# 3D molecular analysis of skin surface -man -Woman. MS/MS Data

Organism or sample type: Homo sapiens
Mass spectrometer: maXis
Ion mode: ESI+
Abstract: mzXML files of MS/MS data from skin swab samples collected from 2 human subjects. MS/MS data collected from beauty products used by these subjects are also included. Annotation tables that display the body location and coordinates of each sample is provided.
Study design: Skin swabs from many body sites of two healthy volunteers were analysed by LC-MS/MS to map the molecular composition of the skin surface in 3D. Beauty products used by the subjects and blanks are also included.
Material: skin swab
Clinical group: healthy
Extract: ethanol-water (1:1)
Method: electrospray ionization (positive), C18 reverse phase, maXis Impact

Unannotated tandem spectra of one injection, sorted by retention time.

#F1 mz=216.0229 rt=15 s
LARGE (> 33 %) | 88.9157 94.0684 125.9912 146.0362 149.9974 150.0218 152.9982 158.0413 161.0049 169.0113 176.0350 177.0158 180.0208 216.0258

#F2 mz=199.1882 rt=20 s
LARGE (> 33 %) | 110.0109 110.9764 111.0184 111.9682 128.1501 132.0233 137.0358 139.0466 140.1126 142.1187 155.0266 156.0336 158.0061 192.0983

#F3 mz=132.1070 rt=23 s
LARGE (> 33 %) | 103.0518 111.9282 112.9855 115.0943 116.0672 130.0479 130.0722

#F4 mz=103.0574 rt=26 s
LARGE (> 33 %) | 103.0535
MEDIUM (8–33 %) | 101.0454

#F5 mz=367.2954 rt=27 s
LARGE (> 33 %) | 120.0818 160.1326 218.1734 232.1538 365.2606
MEDIUM (8–33 %) | 147.0772 201.9613 206.1288 219.1782 235.0963 252.0965 278.0455 304.1293 306.2257

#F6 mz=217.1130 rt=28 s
LARGE (> 33 %) | 113.0045 114.0414 117.9098 132.1024 140.0528 152.1427 170.0835 172.1453 173.1233 178.1290 201.0098 201.1222 215.1369
MEDIUM (8–33 %) | 178.0121

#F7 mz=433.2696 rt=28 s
LARGE (> 33 %) | 228.1204
MEDIUM (8–33 %) | 120.0785 130.9976 154.0906 188.0294 214.1631 223.9891 226.0689 228.9998 244.0846 304.1501 316.0617 352.9970 371.0425

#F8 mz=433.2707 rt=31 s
LARGE (> 33 %) | 226.0672 228.1193
MEDIUM (8–33 %) | 94.9387 113.0003 113.0680 142.9385 217.0326 227.0854 229.1201 230.1275 233.1473 309.9108 339.9874 342.0465

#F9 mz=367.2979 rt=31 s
LARGE (> 33 %) | 160.1332 218.1741 365.2601
MEDIUM (8–33 %) | 103.0515 110.0746 219.1781 232.1517 233.0805 233.1564 249.1538 257.1967 290.8801 352.1935 365.1281

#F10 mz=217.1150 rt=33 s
LARGE (> 33 %) | 125.0198 134.0261 137.0985 157.0867 158.0910 170.9774 171.0945 175.9952 177.0044 179.0570 181.0840 198.0378 215.0951 215.1368

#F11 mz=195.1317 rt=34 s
LARGE (> 33 %) | 108.9603 136.9192 151.0326 155.1050 156.0358 171.0373 174.0619 177.0150 179.1369 187.9938 193.1587
MEDIUM (8–33 %) | 130.9998

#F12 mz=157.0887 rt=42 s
LARGE (> 33 %) | 97.0230 97.0633 110.0746 112.9918 129.1071 138.0229 141.0508 141.0863 141.9539
MEDIUM (8–33 %) | 138.1609

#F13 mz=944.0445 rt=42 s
LARGE (> 33 %) | 249.0627 323.1487 494.8211 506.9671 512.7279 518.2042 565.6475 587.6876 601.1227 678.7947 774.7903 820.3616 833.9783 839.0551

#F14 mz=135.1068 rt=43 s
LARGE (> 33 %) | 85.8388

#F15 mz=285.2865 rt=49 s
LARGE (> 33 %) | 109.0998 148.9466 160.9518 163.9830 167.0015 169.0239 193.9954 221.0268 225.0689 228.1607 245.2336 277.0545 283.1530
MEDIUM (8–33 %) | 219.2109

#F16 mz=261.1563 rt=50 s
LARGE (> 33 %) | 111.0393 135.0210 198.1080 206.0945 209.9119 211.1275 244.1158

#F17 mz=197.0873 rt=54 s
LARGE (> 33 %) | 154.0214 179.1024 195.1218
MEDIUM (8–33 %) | 107.0576 150.8297 151.0278 153.0744 158.0886 158.9556 164.8045 175.1270 180.0839 187.9803 195.0665

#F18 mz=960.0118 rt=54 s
LARGE (> 33 %) | 164.9118 185.0423 213.0539 257.0947 271.9238 278.2911 373.0233 672.3961 737.7849 740.1490 821.7248 836.8834 886.6362 891.9775

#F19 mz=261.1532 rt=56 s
LARGE (> 33 %) | 114.0541 132.1010 151.0033 153.0596 170.9723 181.1644 198.1051 203.0488 209.1225 209.9954 245.1024 250.9886 259.1249 259.1537

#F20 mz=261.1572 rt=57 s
LARGE (> 33 %) | 102.0519 120.0828 130.0858 132.1002 133.1084 151.0669 165.0932 198.1275 216.1334 220.0865 221.0471 226.9528 244.1063 244.1903

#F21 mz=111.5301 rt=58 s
LARGE (> 33 %) | 111.0588 111.0896 111.9281 112.0271

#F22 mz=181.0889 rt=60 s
LARGE (> 33 %) | 122.0910 123.0781 124.0471 124.0626 124.9864 140.0480 141.9570 156.1452 164.0694 165.0881 179.1316

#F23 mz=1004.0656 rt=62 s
LARGE (> 33 %) | 212.8282 236.0552 693.1647 720.3794 831.5142 834.1849 892.2622 940.9783 943.9084 943.9818 944.0491 951.6490
MEDIUM (8–33 %) | 554.9164 864.8628

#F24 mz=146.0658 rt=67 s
LARGE (> 33 %) | 91.0051 110.9763 113.0256 118.0654 120.1059 127.0507 128.9465 129.1160 138.1172 141.1430
MEDIUM (8–33 %) | 109.0850 130.0426 130.0585 143.0694

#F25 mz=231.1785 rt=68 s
LARGE (> 33 %) | 116.0704 118.0847 142.0145 153.1607 157.0744 161.9733 172.8381 179.0706 183.1102 190.9601 190.9856 197.1485 229.1253 229.1526

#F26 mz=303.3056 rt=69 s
LARGE (> 33 %) | 146.0581 153.1287 174.0962 186.9994 229.1084 232.9318 243.1188 245.0683 264.1273 265.2055 284.1751 285.1791 301.2142

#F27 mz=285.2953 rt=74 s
LARGE (> 33 %) | 115.0342 133.0904 151.0037 171.1367 189.0956 193.9900 203.1003 211.0817 215.0615 247.0354 257.2484 265.2513 270.9211 283.1750

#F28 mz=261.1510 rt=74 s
LARGE (> 33 %) | 98.1359 130.0679 131.0002 132.0968 132.1102 168.9749 194.8224 205.1361 210.0392 220.0871 223.0464 244.1163 245.0656 259.1960

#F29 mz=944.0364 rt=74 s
LARGE (> 33 %) | 365.1062 410.1588 488.9563 514.9036 630.0423 750.8389 758.9698 779.2191 781.8268 845.2020 877.9070 881.9155 940.1387
MEDIUM (8–33 %) | 876.5985

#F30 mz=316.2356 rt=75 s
LARGE (> 33 %) | 135.9874 169.0473 195.0336 222.0195 227.9956 228.9689 255.0125 255.1174 258.0470 258.0790 290.1074 297.1768 299.0598 300.0863

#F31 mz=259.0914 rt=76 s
LARGE (> 33 %) | 100.0277 111.0458 132.1049 142.0645 152.9123 167.0684 173.0058 198.1224 216.1895 219.0195 229.1027 232.9929 241.1557 244.1159

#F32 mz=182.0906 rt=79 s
LARGE (> 33 %) | 112.9540 124.0473 140.9755 141.9590 145.9285 153.0673 155.0285
MEDIUM (8–33 %) | 143.9566 153.0082

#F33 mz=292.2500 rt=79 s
LARGE (> 33 %) | 160.1310
MEDIUM (8–33 %) | 96.0650 105.0697 130.9979 132.0729 142.1202 161.1391 170.9935 174.9851 179.0681 192.2144 234.9594 273.2245 281.1808

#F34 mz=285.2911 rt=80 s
LARGE (> 33 %) | 102.9446 123.1136 140.1048 147.8289 160.9113 187.1710 190.9994 213.0842 243.2271 248.2095 249.1573 265.2445 283.1094 283.1496

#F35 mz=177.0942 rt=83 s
LARGE (> 33 %) | 114.9807 118.0807 131.0046 138.0278 138.9506 139.9541 145.0474 158.1156 159.9660 160.9643 175.0298 175.1193 177.0921

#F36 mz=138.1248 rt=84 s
LARGE (> 33 %) | 120.8978 121.0400 136.0753

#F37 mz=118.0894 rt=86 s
LARGE (> 33 %) | 99.0071 116.0116 118.0863
SMALL (≤ 8 %) | 116.4171

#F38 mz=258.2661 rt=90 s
LARGE (> 33 %) | 102.0882 111.1170 142.0502 146.9953 160.0869 175.0983 219.0164 231.0133 239.1521 240.0412 240.1491 256.2653
MEDIUM (8–33 %) | 172.0985 241.1506

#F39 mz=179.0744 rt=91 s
LARGE (> 33 %) | 134.9955 139.9609 153.0620 159.9406

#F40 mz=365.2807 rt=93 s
LARGE (> 33 %) | 131.0669 142.1211 159.8676 160.1294 220.8577 232.1496 232.1718 233.0801 281.8011 303.1512 304.2541 324.1476 347.1620 363.1494

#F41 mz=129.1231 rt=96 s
LARGE (> 33 %) | 112.9559

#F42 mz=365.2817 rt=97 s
LARGE (> 33 %) | 152.0544 160.1313 232.1524 232.8225 363.2067
MEDIUM (8–33 %) | 159.0359 160.1573 161.1334 247.0600 302.1371 305.2446 309.0113 347.3144 348.2571

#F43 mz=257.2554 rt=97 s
LARGE (> 33 %) | 239.1486
MEDIUM (8–33 %) | 102.0158 150.0170 151.0939 198.1109 221.0325 223.0520 223.1739 224.8270 237.2166 239.0769 240.1551 241.1400

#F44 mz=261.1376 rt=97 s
LARGE (> 33 %) | 143.0100 198.1053 200.9530 201.0201 203.1255 214.9765 243.2460

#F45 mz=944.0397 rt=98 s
LARGE (> 33 %) | 211.0958 295.9939 431.1860 435.1831 520.8900 525.0635 806.8464 819.3594 843.3270 879.6578 896.9658 932.5372
MEDIUM (8–33 %) | 718.8854 735.3494

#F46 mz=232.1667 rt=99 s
LARGE (> 33 %) | 140.1024 144.9586 154.0907 173.9755 174.0306 183.1064 184.0907 188.0678 190.9604 192.9793 210.9773 223.0907

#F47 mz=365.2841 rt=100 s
LARGE (> 33 %) | 151.0915 151.9783 160.1298 173.0894 232.1525 258.8913 303.1447 308.9974 321.1060 357.6867 358.8582 363.0968 363.2637
MEDIUM (8–33 %) | 162.0417

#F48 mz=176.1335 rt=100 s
LARGE (> 33 %) | 97.0603 102.9022 109.1039 116.9739 128.9851 130.1222 133.0649 154.0289 158.0036 158.1187 158.9607 159.1138 160.1296

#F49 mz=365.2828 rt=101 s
LARGE (> 33 %) | 113.1188 131.0706 142.1200 160.1387 189.0461 232.1481 255.2346 255.9186 260.3246 267.0691 270.9959 295.0428 304.2579 313.0440

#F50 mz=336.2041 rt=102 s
LARGE (> 33 %) | 171.1156 243.0412 244.9873 249.0284 277.1669 277.1967
MEDIUM (8–33 %) | 219.9627 256.1957 317.1925

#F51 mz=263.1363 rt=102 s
LARGE (> 33 %) | 261.1285
MEDIUM (8–33 %) | 136.9426 142.9362 172.0593 174.0779 188.0650 204.9876 217.0152 221.0147 222.8678 225.0449 245.1555 247.2477 261.0443

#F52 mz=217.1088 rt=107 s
LARGE (> 33 %) | 121.9637 144.0784 144.1166 145.0906 152.0521 173.1026 175.0720 175.9948 183.1007 192.9933 195.0696 215.0585 215.0887 215.1256

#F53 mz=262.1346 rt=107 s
LARGE (> 33 %) | 109.0977 121.0971 132.9686 143.1030 203.0520 216.1133 220.0865 227.0618 227.1188 249.1260 260.0520
MEDIUM (8–33 %) | 234.0131

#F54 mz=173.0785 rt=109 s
LARGE (> 33 %) | 102.8923 114.0587 114.1012 173.0749
MEDIUM (8–33 %) | 144.9637 146.8242 171.0508 171.0769

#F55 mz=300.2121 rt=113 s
LARGE (> 33 %) | 121.8910 133.0868 137.0581 152.0617 153.1286 177.9086 210.8963 243.0845 247.2508 257.0149 257.2497 268.0619

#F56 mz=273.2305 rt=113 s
LARGE (> 33 %) | 91.0548 112.0861 117.0707 158.9656 159.0948 202.0880 212.9504 215.0669 216.2096 217.1412 220.2106 229.0771 231.9759 271.1498

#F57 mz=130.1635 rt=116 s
LARGE (> 33 %) | 112.0273 112.9941 113.9608 114.0989 114.8698 115.0874

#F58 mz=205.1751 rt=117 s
LARGE (> 33 %) | 116.0546 118.0635 129.1134 143.1269 144.9900 145.1027 154.8280 160.1324 167.1431 169.0835 179.1561 180.0710 181.1649 199.1743

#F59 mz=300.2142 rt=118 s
LARGE (> 33 %) | 109.0978 130.9979 133.0835 137.0609 145.1050 169.1534 193.1399 233.0415 257.0058 259.0614 283.1733 284.1990 298.2447 298.2825

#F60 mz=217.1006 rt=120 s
LARGE (> 33 %) | 144.0766 183.1052 217.1040
MEDIUM (8–33 %) | 110.9702 112.9433 145.0881 146.1135 153.1287 154.0462 165.0832 167.0708 174.9876 185.9613 201.1139

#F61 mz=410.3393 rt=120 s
LARGE (> 33 %) | 129.1343 129.8726 137.0685 178.9801 200.1582 218.1755 223.0941 274.0777 276.2143 328.0364 328.0833 351.1936 408.3184 410.3357

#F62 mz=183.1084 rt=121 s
LARGE (> 33 %) | 94.8554 101.0412 123.0804 124.0515 125.0568 137.0963 139.0419 141.9569 142.9576 143.9543 147.0728 153.0449 165.0901 170.0576

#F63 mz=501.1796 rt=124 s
LARGE (> 33 %) | 138.9645 141.0698 142.9385 155.0704 157.1317 191.0653 203.9232 208.1223 238.7969 291.0906 291.2265 385.9561 498.2581 499.4449

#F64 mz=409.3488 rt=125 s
LARGE (> 33 %) | 100.0733 126.1238 134.0492 158.0811 160.1295 213.9913 217.1998 228.0402 228.1333 276.2134 299.0007 317.0851 328.1841 347.1622

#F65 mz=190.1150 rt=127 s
LARGE (> 33 %) | 144.0972
MEDIUM (8–33 %) | 115.0979 121.9700 130.9975 154.9736 170.9670 170.9904 172.0917 174.9900 188.0839

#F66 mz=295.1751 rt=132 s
LARGE (> 33 %) | 160.1333 293.2430
MEDIUM (8–33 %) | 108.0792 111.0539 125.0576 127.0372 127.0821 186.9067 195.1053 195.1359 215.1572 221.0500 236.1011 259.0543

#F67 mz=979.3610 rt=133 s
LARGE (> 33 %) | 501.1490 502.1618 505.3328
MEDIUM (8–33 %) | 349.1301 371.1267 375.9616 387.0866 528.1136 556.1127 594.0490 697.8151 750.1064 845.5760 975.2585

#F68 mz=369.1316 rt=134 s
LARGE (> 33 %) | 120.0743 148.0589 167.0683 171.1000 187.0784 193.9953 209.1170 211.0699 233.0564 295.1010 315.1392 353.1694 366.1522 367.2051

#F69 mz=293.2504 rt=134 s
LARGE (> 33 %) | 160.1325
MEDIUM (8–33 %) | 99.0012 126.0189 142.1312 159.1186 161.1332 163.1176 172.1298 203.0320 229.0121 231.0677 235.0537 254.8501 259.2085

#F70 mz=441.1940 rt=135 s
LARGE (> 33 %) | 113.0300 124.0494 184.0664 192.1011 196.1466 197.9121 221.0828 240.1243 268.0652 284.2019 293.1009 395.1474 431.6572 436.2466

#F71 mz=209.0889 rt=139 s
LARGE (> 33 %) | 125.9850 128.9803 140.0408 149.0044 161.0598 166.9573 168.9794 169.1191 187.1460 192.0566 193.1005
MEDIUM (8–33 %) | 87.9535 113.0065

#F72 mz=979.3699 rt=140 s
LARGE (> 33 %) | 501.1573
MEDIUM (8–33 %) | 167.0576 210.0817 265.7108 296.6952 395.1624 496.2336 501.0465 502.1586 521.1342 697.1782 738.0378 750.8361 954.1977

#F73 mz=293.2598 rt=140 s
LARGE (> 33 %) | 102.0970 105.0673 113.9647 123.0449 139.0394 144.1376 160.1316 161.1346 185.0772 193.0618 193.1337 198.0769 200.0649 267.0783

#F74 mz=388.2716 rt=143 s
LARGE (> 33 %) | 371.2271
MEDIUM (8–33 %) | 94.0488 105.0695 133.0865 177.1075 197.2293 206.0973 221.1418 224.1499 305.3521 354.2057 355.1989 372.2325 372.2663

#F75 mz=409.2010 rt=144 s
LARGE (> 33 %) | 112.0733 129.1023 149.0554 170.0728 170.9928 173.0811 208.1017 228.0878 267.1140 351.0883 361.8531 368.2296 407.2107 407.2739

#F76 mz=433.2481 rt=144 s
LARGE (> 33 %) | 110.0661 142.0189 157.0516 237.0374 265.0979 273.0468 282.2587 284.1194 303.1370 315.1949 337.0429 345.0327 345.2286 391.0941

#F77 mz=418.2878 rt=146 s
LARGE (> 33 %) | 173.0916 241.1642 383.2041 401.2386
MEDIUM (8–33 %) | 96.0434 181.0491 187.0671 220.0597 247.0940 291.0767 314.6724 322.1689 363.2250 416.7249

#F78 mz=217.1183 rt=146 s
LARGE (> 33 %) | 95.0861 128.1049 141.0743 142.0973 169.0519 173.0157 183.0495 192.9789 197.9845 198.1498 200.1043 201.0090 201.1558 215.1279

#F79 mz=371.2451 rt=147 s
LARGE (> 33 %) | 123.0439 133.0862 177.1093 181.0866 186.0533 221.1402 240.1424 250.0623 256.1603 283.1792 313.0823 315.0715 333.1742 369.1853

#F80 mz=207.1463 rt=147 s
LARGE (> 33 %) | 95.0822 117.1524 120.0435 136.0519 163.0131 166.0534 166.0868 181.0518 186.0750 188.0675 192.1284 205.0899

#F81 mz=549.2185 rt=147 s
LARGE (> 33 %) | 93.0440 114.0626 130.9201 133.0555 137.0589 159.0960 206.9180 208.1221 281.1299 283.3332 293.1039 297.1382 298.9591 545.8029

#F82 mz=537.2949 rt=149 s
LARGE (> 33 %) | 140.0433 154.9018 181.0478 250.9948 281.1315 299.1175 330.1227 343.1016 372.2316 434.2407 478.7552 508.1684 519.0016 534.6738

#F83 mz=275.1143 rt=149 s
LARGE (> 33 %) | 129.0685 130.0625 156.0777 159.0916 168.0766 202.0851 203.0896 229.0946 231.1156 258.0733 259.0765
MEDIUM (8–33 %) | 128.0624 159.0308 257.0913

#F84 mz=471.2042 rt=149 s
LARGE (> 33 %) | 130.0903 209.0773 219.0691 243.0855 251.0375 283.1065 283.1485 301.1452 401.1194 408.2013 426.2039 455.2447 459.6891 468.2500

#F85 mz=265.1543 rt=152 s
LARGE (> 33 %) | 105.0619 119.0817 143.0848 154.1004 155.0877 158.0660 187.1081 193.0840 217.0941 221.1240 231.1308 242.0863 249.1293 251.0768

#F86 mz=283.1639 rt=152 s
LARGE (> 33 %) | 85.0184 98.9872 145.0471 197.0672 211.1101 223.0072 236.0858 259.0735 265.1432 267.1357 281.1301
MEDIUM (8–33 %) | 123.1245 244.2338 255.1072

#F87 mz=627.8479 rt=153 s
LARGE (> 33 %) | 141.8413 253.0896 255.0595 267.1091 284.1513 343.2143 354.1906 480.2282 480.5554 508.7699 518.6119 577.2799 581.1252 597.1135

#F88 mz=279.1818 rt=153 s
LARGE (> 33 %) | 80.0256 98.9674 99.0129 124.0471 131.0021 141.0862 184.0419 188.9802 219.0249 225.0924 237.0255 243.0906 266.0745 279.1814

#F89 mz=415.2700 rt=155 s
LARGE (> 33 %) | 133.0832 177.1063 221.1319 265.1606 371.2266
MEDIUM (8–33 %) | 134.0882 166.0713 173.0550 209.1079 209.9289 281.1265 327.2023 369.1086 388.9248

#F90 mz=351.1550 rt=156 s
LARGE (> 33 %) | 98.9713 191.1640 192.0373 215.1250 234.0687 247.1033 259.1630 269.0855 284.0840 289.1149 309.1577 313.2653 349.2115 349.2636

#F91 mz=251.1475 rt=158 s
LARGE (> 33 %) | 191.1050 192.1065 213.1074 249.1079
MEDIUM (8–33 %) | 115.0531 116.0693 120.0851 126.9655 140.1140 149.1069 155.1373 213.0781 223.1589 232.0820
